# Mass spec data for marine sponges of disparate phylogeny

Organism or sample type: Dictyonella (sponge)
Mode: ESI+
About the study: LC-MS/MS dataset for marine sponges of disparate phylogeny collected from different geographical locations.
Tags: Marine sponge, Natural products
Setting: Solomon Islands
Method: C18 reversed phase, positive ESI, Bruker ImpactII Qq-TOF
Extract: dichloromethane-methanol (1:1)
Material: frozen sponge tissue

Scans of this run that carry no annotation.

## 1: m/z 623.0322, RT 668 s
> 30 %: 393.971; 475.994; 477.989; 540.006; 558.016; 623.033. 10–30 %: 413.979; 415.974; 455.989.

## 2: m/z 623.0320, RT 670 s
> 30 %: 475.993; 477.990; 540.005; 623.032. 10–30 %: 331.953; 393.970; 413.975; 455.988; 558.017.

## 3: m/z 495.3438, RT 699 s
> 30 %: 201.088; 259.167. 10–30 %: 216.113; 260.170. ≤ 10 %: 104.107.

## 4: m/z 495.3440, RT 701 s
> 30 %: 201.088; 259.167. 10–30 %: 216.112; 260.170. ≤ 10 %: 104.107.

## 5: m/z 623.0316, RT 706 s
> 30 %: 393.971; 455.988; 475.995; 477.989; 540.007; 558.017; 623.033. 10–30 %: 413.976.

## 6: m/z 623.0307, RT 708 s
> 30 %: 393.970; 477.990; 540.007; 623.032. 10–30 %: 331.951; 413.977; 415.972; 455.988; 475.993; 558.016.

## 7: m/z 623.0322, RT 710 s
> 30 %: 477.989; 540.007; 558.017; 623.031. 10–30 %: 393.971; 475.994.

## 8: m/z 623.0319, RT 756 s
> 30 %: 455.987; 477.986; 540.005; 623.033. 10–30 %: 331.952; 393.972; 415.973; 475.991.

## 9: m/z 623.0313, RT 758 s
> 30 %: 393.971; 477.989; 540.005; 623.032. 10–30 %: 331.953; 455.986; 475.994; 558.017.

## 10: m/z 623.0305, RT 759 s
> 30 %: 477.991; 540.005; 623.033. 10–30 %: 393.973; 455.988; 475.992; 558.018.

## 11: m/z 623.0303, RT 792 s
> 30 %: 121.101; 222.222; 477.990; 540.007; 558.015; 623.032. 10–30 %: 393.969.

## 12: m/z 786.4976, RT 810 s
> 30 %: 146.925; 148.921; 173.936; 175.932; 288.125; 378.123; 380.120. 10–30 %: 184.073; 582.311; 584.307.

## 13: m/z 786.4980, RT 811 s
> 30 %: 146.925; 173.936; 175.932; 288.125; 378.124. 10–30 %: 148.921; 261.114; 380.120; 582.311; 584.308.

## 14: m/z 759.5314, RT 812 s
> 30 %: 116.950; 118.949; 267.116; 297.135; 321.138; 351.157; 525.326. 10–30 %: 269.115; 527.325; 555.345.

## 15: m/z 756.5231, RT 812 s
> 30 %: 116.950; 118.949; 267.116; 321.138; 525.326. 10–30 %: 269.115; 297.135; 351.157; 526.329; 527.326.

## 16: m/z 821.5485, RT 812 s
> 30 %: 359.151; 590.350. 10–30 %: 184.073; 185.010; 360.154; 361.147; 591.353; 592.348. ≤ 10 %: 251.056; 289.072.

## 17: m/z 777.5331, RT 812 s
> 30 %: 164.970; 166.965; 369.158. 10–30 %: 112.964; 184.073; 205.194; 370.161; 371.154. ≤ 10 %: 165.971; 573.347.

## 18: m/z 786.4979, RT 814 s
> 30 %: 146.925; 173.936; 175.932; 288.126; 378.124; 380.120. 10–30 %: 148.921; 379.128; 582.312; 584.309.

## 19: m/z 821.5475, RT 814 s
> 30 %: 359.151; 361.147; 590.350. 10–30 %: 185.010; 251.057; 360.155; 591.353; 592.347. ≤ 10 %: 184.073; 386.162.

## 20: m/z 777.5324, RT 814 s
> 30 %: 164.970; 166.966; 369.158. 10–30 %: 112.964; 205.194; 370.162; 371.154. ≤ 10 %: 114.959; 184.073; 573.346.

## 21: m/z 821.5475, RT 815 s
> 30 %: 359.151; 361.147; 590.350. 10–30 %: 185.010; 251.057; 360.155; 591.353; 592.348. ≤ 10 %: 184.073; 386.162.

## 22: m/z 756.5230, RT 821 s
> 30 %: 116.950; 118.948; 267.116; 321.138; 525.326. 10–30 %: 294.127; 296.126; 323.137; 526.330; 527.325.

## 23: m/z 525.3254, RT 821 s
> 30 %: 116.950; 267.117; 294.128; 321.138. 10–30 %: 89.940; 118.949; 269.116; 296.127; 323.138. ≤ 10 %: 91.938.

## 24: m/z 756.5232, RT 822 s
> 30 %: 116.950; 118.949; 267.117; 294.127; 525.326. 10–30 %: 269.115; 296.126; 321.138; 526.330; 527.326.

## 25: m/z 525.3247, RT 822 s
> 30 %: 116.951; 118.949; 267.117; 294.128; 321.138. 10–30 %: 89.940; 269.115; 296.126; 323.137. ≤ 10 %: 91.938.

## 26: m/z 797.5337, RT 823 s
> 30 %: 156.954; 158.949; 184.073; 205.195; 361.141. 10–30 %: 129.943; 149.132; 305.120; 363.138; 565.331.

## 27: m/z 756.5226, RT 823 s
> 30 %: 116.950; 118.949; 267.117; 294.128; 525.326. 10–30 %: 269.115; 296.126; 321.138; 526.330; 527.325.

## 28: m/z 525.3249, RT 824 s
> 30 %: 116.950; 118.949; 267.117; 294.127; 321.139. 10–30 %: 89.940; 269.115; 296.126; 323.137. ≤ 10 %: 322.141.

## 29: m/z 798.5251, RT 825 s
> 30 %: 156.954; 158.949; 184.073; 205.195; 361.142. 10–30 %: 129.943; 362.145; 363.138; 565.330. ≤ 10 %: 149.132.

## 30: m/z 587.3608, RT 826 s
> 30 %: 178.986; 180.981. 10–30 %: 151.975. ≤ 10 %: 115.964; 124.964; 126.979; 153.970; 169.985; 179.985; 383.175.

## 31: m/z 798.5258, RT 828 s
> 30 %: 156.954; 158.949; 184.073; 205.195; 361.142. 10–30 %: 129.943; 149.132; 362.145; 363.138; 565.330.

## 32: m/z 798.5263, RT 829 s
> 30 %: 156.954; 158.949; 184.073; 205.195; 361.142. 10–30 %: 129.943; 149.132; 362.145; 363.138; 565.331.

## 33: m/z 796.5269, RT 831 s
> 30 %: 156.954; 158.949; 184.073; 205.194; 361.142. 10–30 %: 129.943; 149.132; 363.137; 565.330. ≤ 10 %: 362.146.

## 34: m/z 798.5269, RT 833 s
> 30 %: 156.954; 158.949; 184.073; 205.195; 361.142. 10–30 %: 129.943; 149.132; 362.146; 363.138; 565.331.

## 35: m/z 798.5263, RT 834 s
> 30 %: 156.954; 158.949; 184.073; 205.195; 361.142. 10–30 %: 129.943; 149.132; 362.145; 363.138; 565.330.

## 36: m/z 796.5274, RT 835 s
> 30 %: 156.953; 184.073; 205.195; 361.142; 565.330. 10–30 %: 158.949; 288.125; 363.138; 566.335; 567.328.

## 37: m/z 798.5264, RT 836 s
> 30 %: 156.954; 158.949; 184.073; 205.194; 361.142. 10–30 %: 129.943; 363.138; 565.328. ≤ 10 %: 149.132; 362.145.

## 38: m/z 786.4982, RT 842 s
> 30 %: 146.925; 173.936; 175.932; 378.124. 10–30 %: 148.921; 184.073; 288.125; 380.120; 582.312; 584.308.

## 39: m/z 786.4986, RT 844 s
> 30 %: 146.925; 173.936; 175.932; 184.073; 378.123; 380.120. 10–30 %: 148.921; 288.125; 582.311; 584.308.

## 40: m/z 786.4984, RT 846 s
> 30 %: 146.925; 173.936; 175.932; 184.073; 378.124. 10–30 %: 148.921; 288.126; 380.121; 582.312; 584.308.

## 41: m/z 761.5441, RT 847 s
> 30 %: 116.950; 118.948; 269.115; 323.136; 527.325. 10–30 %: 267.116; 270.118; 296.126; 321.138; 528.328.

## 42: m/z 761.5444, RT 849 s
> 30 %: 116.950; 118.948; 269.115; 323.136; 527.325. 10–30 %: 91.938; 267.116; 270.118; 296.126; 528.328.

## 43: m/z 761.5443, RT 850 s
> 30 %: 116.950; 118.948; 269.115; 323.136; 527.325. 10–30 %: 267.116; 268.120; 270.118; 296.125; 528.328.

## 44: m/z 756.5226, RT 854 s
> 30 %: 116.950; 118.948; 267.116; 321.138; 525.326. 10–30 %: 269.115; 294.127; 323.136; 526.329; 527.325.

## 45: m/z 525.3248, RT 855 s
> 30 %: 116.950; 118.949; 267.117; 294.128. 10–30 %: 89.939; 269.115; 296.125; 321.139; 323.137. ≤ 10 %: 295.130.

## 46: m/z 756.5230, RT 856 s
> 30 %: 116.950; 118.948; 267.116; 321.138; 525.326. 10–30 %: 269.115; 294.127; 323.136; 526.329; 527.325.

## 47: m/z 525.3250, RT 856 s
> 30 %: 116.950; 118.949; 267.117. 10–30 %: 89.940; 269.115; 294.127; 296.125; 321.138; 323.137. ≤ 10 %: 268.120.

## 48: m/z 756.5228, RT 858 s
> 30 %: 116.950; 118.948; 267.116; 321.138; 525.326. 10–30 %: 269.115; 294.127; 323.137; 526.330; 527.325.

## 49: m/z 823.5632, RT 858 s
> 30 %: 184.073; 361.167. 10–30 %: 362.169; 363.163; 592.365. ≤ 10 %: 116.950; 185.076; 211.025; 593.368; 594.365.

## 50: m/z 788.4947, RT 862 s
> 30 %: 146.925; 173.935; 175.932; 184.073; 378.123. 10–30 %: 148.921; 288.126; 380.120; 582.312; 584.308.

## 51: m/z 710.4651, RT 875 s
> 30 %: 216.079; 242.059; 463.273. 10–30 %: 464.276; 710.467. ≤ 10 %: 195.076; 217.081; 243.062; 259.086.

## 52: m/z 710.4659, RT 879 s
> 30 %: 216.080; 242.059; 463.274. 10–30 %: 243.062; 464.278; 710.468. ≤ 10 %: 199.052; 217.082; 244.056; 259.085.

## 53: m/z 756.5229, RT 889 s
> 30 %: 116.950; 118.948; 267.117; 321.139; 525.327. 10–30 %: 269.115; 294.127; 323.137; 526.331; 527.327.

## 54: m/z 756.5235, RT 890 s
> 30 %: 116.950; 118.949; 267.117; 321.138; 525.326. 10–30 %: 269.115; 294.128; 323.137; 526.329; 527.326.

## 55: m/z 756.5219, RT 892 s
> 30 %: 116.950; 118.949; 267.117; 321.139; 525.327. 10–30 %: 269.115; 294.128; 323.137; 526.331; 527.326.

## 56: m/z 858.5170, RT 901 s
> 30 %: 121.101; 205.194; 222.221. 10–30 %: 109.101; 149.132; 223.225. ≤ 10 %: 95.085; 135.116; 184.072; 206.198.

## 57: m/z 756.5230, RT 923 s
> 30 %: 116.950; 118.948; 267.116; 321.138; 525.326. 10–30 %: 269.114; 294.127; 323.137; 526.330; 527.324.

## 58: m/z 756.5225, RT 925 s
> 30 %: 116.950; 118.948; 267.116; 321.138; 525.326. 10–30 %: 294.127; 296.125; 323.136; 526.329; 527.324.

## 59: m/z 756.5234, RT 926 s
> 30 %: 116.950; 118.948; 525.326. 10–30 %: 267.116; 269.115; 294.127; 321.138; 526.329; 527.324. ≤ 10 %: 296.125.

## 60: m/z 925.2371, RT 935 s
> 30 %: 267.267; 341.305; 387.275; 387.777; 388.275; 566.430; 566.931; 567.430; 567.930. 10–30 %: 388.775.
